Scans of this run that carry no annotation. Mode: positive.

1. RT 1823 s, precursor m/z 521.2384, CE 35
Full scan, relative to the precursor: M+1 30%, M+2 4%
<peaks>
199.251:49
255.123:999
273.228:145
485.247:43
503.165:141
</peaks>

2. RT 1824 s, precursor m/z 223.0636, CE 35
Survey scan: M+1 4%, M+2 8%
<peaks>
183.013:50
207.042:999
208.076:191
209.065:92
</peaks>

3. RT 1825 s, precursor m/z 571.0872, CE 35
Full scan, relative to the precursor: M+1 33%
<peaks>
393.124:221
419.090:999
420.140:181
435.151:48
445.113:139
553.200:48
</peaks>

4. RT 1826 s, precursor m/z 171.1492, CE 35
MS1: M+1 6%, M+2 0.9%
<peaks>
99.065:67
125.046:152
128.156:75
129.095:123
130.077:639
135.142:174
141.155:67
153.163:999
156.188:107
158.918:76
</peaks>

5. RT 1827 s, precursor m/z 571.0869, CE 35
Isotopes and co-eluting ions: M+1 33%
<peaks>
287.066:49
393.146:160
419.108:999
420.109:180
445.113:393
446.130:75
553.154:82
</peaks>

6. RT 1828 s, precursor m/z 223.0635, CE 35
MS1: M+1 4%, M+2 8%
<peaks>
207.066:999
209.076:95
</peaks>

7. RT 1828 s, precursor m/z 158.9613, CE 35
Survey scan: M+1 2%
<peaks>
97.072:999
115.005:174
117.107:50
117.991:72
129.046:75
</peaks>

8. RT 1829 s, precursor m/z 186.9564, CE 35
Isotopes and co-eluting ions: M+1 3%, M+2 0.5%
<peaks>
97.050:162
115.023:272
124.999:242
129.074:87
143.026:217
145.962:999
146.970:42
163.879:85
</peaks>

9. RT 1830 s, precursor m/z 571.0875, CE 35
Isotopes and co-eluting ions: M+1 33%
<peaks>
287.097:89
393.135:57
419.108:999
420.112:178
445.086:714
446.133:132
497.147:41
553.135:147
554.225:46
</peaks>

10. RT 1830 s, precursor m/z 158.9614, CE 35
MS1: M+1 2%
<peaks>
96.993:999
115.087:187
117.020:62
118.011:85
128.970:80
</peaks>

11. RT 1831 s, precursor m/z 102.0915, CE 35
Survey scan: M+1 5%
<peaks>
61.079:817
70.091:60
87.018:116
91.014:85
98.870:999
</peaks>

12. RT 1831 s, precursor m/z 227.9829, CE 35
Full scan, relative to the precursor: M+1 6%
<peaks>
186.938:999
</peaks>

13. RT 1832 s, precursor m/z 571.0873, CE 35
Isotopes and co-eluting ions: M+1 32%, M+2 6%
<peaks>
287.138:94
419.086:999
420.152:212
445.083:798
446.163:192
497.105:42
553.165:184
554.115:56
</peaks>

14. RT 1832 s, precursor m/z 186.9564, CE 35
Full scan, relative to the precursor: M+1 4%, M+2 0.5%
<peaks>
97.041:170
115.007:300
125.078:249
129.012:94
142.998:229
145.974:999
163.935:85
</peaks>

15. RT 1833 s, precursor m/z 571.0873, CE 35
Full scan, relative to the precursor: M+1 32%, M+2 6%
<peaks>
287.117:105
419.144:999
420.116:274
445.163:834
446.103:257
553.110:171
554.139:69
</peaks>

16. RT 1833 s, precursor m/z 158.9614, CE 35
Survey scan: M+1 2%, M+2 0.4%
<peaks>
97.035:999
114.948:187
117.068:46
118.008:72
129.061:81
</peaks>

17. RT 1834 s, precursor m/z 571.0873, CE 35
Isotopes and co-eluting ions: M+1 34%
<peaks>
287.106:98
419.160:999
420.105:244
445.158:908
446.092:229
497.168:50
553.083:196
554.173:62
</peaks>

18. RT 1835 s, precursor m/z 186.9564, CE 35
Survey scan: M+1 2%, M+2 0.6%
<peaks>
97.050:160
115.022:283
124.988:226
129.077:87
142.987:226
145.964:999
163.983:74
</peaks>

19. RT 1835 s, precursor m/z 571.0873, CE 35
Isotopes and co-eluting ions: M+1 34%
<peaks>
287.126:96
419.102:999
420.144:282
445.085:844
446.116:235
553.121:164
554.173:65
</peaks>

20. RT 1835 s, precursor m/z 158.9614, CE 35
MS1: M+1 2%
<peaks>
97.016:999
114.992:176
116.949:55
118.063:77
128.963:81
</peaks>

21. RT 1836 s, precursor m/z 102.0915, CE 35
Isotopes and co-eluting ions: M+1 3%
<peaks>
56.936:212
90.950:223
99.118:999
</peaks>

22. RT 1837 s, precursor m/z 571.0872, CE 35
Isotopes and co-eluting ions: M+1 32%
<peaks>
287.051:111
419.141:999
420.111:247
421.162:71
445.142:870
446.134:219
447.109:52
497.173:49
553.146:217
554.149:65
</peaks>

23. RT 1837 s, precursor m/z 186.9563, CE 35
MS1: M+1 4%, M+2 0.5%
<peaks>
97.071:170
115.015:300
124.963:249
129.083:85
143.026:226
145.994:999
163.948:88
</peaks>

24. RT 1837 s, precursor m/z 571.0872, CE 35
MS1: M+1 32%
<peaks>
287.127:105
419.136:999
420.123:273
421.112:46
445.142:870
446.121:238
497.201:40
553.135:175
554.185:67
</peaks>

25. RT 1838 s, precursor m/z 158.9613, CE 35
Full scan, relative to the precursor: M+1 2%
<peaks>
97.020:999
114.934:189
117.013:70
117.997:101
128.940:81
</peaks>

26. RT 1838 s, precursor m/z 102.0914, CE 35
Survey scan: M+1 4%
<peaks>
74.107:999
</peaks>

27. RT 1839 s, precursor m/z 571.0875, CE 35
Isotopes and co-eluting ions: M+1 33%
<peaks>
287.108:105
419.096:999
420.130:247
421.227:140
445.111:847
446.136:208
447.169:93
553.164:202
554.180:65
</peaks>

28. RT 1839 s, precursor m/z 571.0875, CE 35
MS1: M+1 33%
<peaks>
287.066:46
395.144:319
419.347:128
420.168:254
421.155:999
437.097:107
445.334:105
446.175:229
447.128:562
554.162:68
555.123:49
</peaks>

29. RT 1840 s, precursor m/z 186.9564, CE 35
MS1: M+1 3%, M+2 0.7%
<peaks>
97.045:167
115.004:276
124.974:223
129.000:93
142.920:257
145.985:999
163.905:91
</peaks>

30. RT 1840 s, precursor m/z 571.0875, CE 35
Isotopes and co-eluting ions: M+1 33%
<peaks>
287.145:100
419.122:999
420.143:254
421.204:124
445.110:848
446.134:232
447.089:74
553.154:180
554.088:64
</peaks>

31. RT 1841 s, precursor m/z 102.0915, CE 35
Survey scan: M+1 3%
<peaks>
60.174:377
74.191:41
81.683:999
90.331:316
</peaks>

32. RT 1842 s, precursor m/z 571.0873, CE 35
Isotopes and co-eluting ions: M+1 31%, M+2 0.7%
<peaks>
287.080:106
395.128:83
419.104:999
420.157:251
421.140:247
445.132:826
446.150:214
447.090:137
553.164:167
554.103:48
</peaks>

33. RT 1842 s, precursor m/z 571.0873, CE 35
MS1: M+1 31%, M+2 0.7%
<peaks>
395.142:277
419.182:72
420.156:195
421.126:999
437.082:81
445.358:67
446.264:188
447.119:521
554.181:54
555.160:46
</peaks>

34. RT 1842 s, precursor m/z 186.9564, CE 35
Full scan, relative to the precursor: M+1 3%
<peaks>
97.025:176
114.974:287
125.000:258
129.008:83
143.053:223
145.944:999
163.952:94
</peaks>

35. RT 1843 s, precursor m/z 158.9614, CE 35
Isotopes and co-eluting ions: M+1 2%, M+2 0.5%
<peaks>
97.019:999
115.087:188
117.004:56
118.075:94
129.041:79
</peaks>

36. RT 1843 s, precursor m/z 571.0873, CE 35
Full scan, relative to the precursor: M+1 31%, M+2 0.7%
<peaks>
287.132:98
393.199:42
395.135:48
419.157:999
420.102:266
421.150:169
445.121:804
446.151:211
447.052:104
553.137:165
554.139:60
</peaks>

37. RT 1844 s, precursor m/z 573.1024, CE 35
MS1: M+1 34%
<peaks>
287.131:98
395.187:305
396.169:62
405.115:41
419.149:838
420.097:211
421.138:999
422.205:229
437.056:79
445.150:666
446.095:202
447.090:559
448.095:125
553.089:158
554.231:44
555.180:42
571.166:181
</peaks>

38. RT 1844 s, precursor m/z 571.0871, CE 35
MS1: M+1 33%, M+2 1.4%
<peaks>
287.131:92
393.245:44
419.121:999
420.196:163
445.076:733
446.170:153
553.117:183
</peaks>

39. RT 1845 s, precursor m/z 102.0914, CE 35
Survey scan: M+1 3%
<peaks>
85.101:427
89.882:999
99.093:98
</peaks>

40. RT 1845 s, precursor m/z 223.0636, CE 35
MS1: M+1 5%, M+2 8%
<peaks>
207.083:999
209.020:88
</peaks>

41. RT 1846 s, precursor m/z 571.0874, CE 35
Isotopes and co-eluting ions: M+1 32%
<peaks>
287.120:90
393.202:49
395.146:55
419.159:999
420.144:243
421.129:190
445.144:788
446.108:204
447.237:100
553.100:189
554.110:62
</peaks>

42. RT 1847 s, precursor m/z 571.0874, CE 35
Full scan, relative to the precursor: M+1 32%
<peaks>
395.109:304
419.085:68
420.136:183
421.159:999
437.106:65
445.158:41
446.096:132
447.118:568
554.154:42
555.181:59
</peaks>

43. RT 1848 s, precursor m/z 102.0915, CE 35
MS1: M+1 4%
<peaks>
84.118:93
89.930:999
</peaks>

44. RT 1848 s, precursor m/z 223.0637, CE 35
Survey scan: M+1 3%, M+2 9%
<peaks>
207.050:999
209.042:109
</peaks>

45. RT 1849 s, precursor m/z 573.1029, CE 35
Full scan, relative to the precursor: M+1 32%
<peaks>
287.182:85
393.173:52
395.097:309
396.233:75
419.131:709
420.243:221
421.155:999
422.143:216
437.105:46
445.121:566
446.250:158
447.136:525
448.097:125
553.151:132
554.096:47
555.217:46
571.192:143
</peaks>

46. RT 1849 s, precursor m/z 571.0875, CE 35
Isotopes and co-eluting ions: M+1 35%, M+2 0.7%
<peaks>
287.075:81
393.201:47
419.076:999
420.137:173
445.093:780
446.072:156
553.117:175
554.151:42
</peaks>

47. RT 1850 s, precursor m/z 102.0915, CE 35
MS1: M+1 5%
<peaks>
70.088:77
93.118:95
98.916:999
</peaks>

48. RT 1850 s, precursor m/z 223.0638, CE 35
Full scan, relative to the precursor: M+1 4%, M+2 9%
<peaks>
207.060:999
208.972:99
</peaks>

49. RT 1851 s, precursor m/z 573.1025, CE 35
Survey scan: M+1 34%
<peaks>
287.181:61
395.169:309
396.143:56
419.106:528
420.279:186
421.154:999
422.141:262
445.111:367
446.353:185
447.123:508
448.104:133
553.140:86
555.160:50
571.175:118
</peaks>

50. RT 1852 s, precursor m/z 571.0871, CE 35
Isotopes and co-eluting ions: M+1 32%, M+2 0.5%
<peaks>
287.130:81
393.154:66
419.140:999
420.156:196
445.126:724
446.088:160
553.157:159
</peaks>

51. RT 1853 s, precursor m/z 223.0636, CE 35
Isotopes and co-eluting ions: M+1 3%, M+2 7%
<peaks>
207.033:999
208.990:99
</peaks>

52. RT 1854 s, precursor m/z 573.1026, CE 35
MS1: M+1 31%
<peaks>
287.076:54
393.034:41
395.126:258
396.134:64
419.098:529
420.156:152
421.167:999
422.112:234
429.080:42
445.060:384
446.102:103
447.138:602
448.125:142
553.131:82
555.128:43
571.117:113
</peaks>

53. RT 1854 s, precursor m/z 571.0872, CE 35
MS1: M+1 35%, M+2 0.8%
<peaks>
287.190:74
393.035:72
419.055:999
420.169:187
445.118:689
446.198:136
553.121:153
</peaks>

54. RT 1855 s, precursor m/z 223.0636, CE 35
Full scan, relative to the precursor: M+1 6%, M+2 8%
<peaks>
207.069:999
209.037:98
</peaks>

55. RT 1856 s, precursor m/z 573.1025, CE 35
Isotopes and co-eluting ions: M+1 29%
<peaks>
287.096:71
393.074:63
395.154:290
396.130:58
419.115:689
420.241:219
421.157:999
422.132:248
429.091:41
445.092:487
446.182:139
447.128:570
448.156:138
553.166:115
555.139:59
571.087:166
</peaks>

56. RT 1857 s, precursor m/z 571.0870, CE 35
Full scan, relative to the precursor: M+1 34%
<peaks>
287.112:100
393.070:74
419.112:999
420.098:196
445.102:740
446.084:137
497.106:47
553.087:170
554.162:45
</peaks>

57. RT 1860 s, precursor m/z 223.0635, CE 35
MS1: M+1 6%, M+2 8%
<peaks>
207.067:999
209.006:93
</peaks>

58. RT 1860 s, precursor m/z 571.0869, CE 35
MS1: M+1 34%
<peaks>
287.072:101
393.117:91
419.056:999
420.169:215
445.074:712
446.055:167
553.060:200
554.219:44
</peaks>

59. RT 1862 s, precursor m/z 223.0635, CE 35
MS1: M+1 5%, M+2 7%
<peaks>
207.100:999
209.072:91
</peaks>

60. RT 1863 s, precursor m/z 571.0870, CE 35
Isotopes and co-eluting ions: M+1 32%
<peaks>
287.199:84
393.050:75
419.115:999
420.133:188
445.106:668
446.210:130
553.205:155
</peaks>

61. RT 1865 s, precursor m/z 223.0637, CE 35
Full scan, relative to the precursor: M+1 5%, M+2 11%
<peaks>
207.043:999
209.068:79
</peaks>

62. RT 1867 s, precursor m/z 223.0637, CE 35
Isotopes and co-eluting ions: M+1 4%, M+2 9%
<peaks>
207.069:999
209.072:96
</peaks>

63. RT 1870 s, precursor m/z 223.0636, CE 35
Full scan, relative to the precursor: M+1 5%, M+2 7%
<peaks>
207.071:999
209.030:98
</peaks>

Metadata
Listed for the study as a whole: Physcomitrium patens, blank sample
Mass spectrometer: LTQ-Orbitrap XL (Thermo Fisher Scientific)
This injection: treatment: control; tissue: gametophore; strain: Gransden; organism: Physcomitrium patens
Project: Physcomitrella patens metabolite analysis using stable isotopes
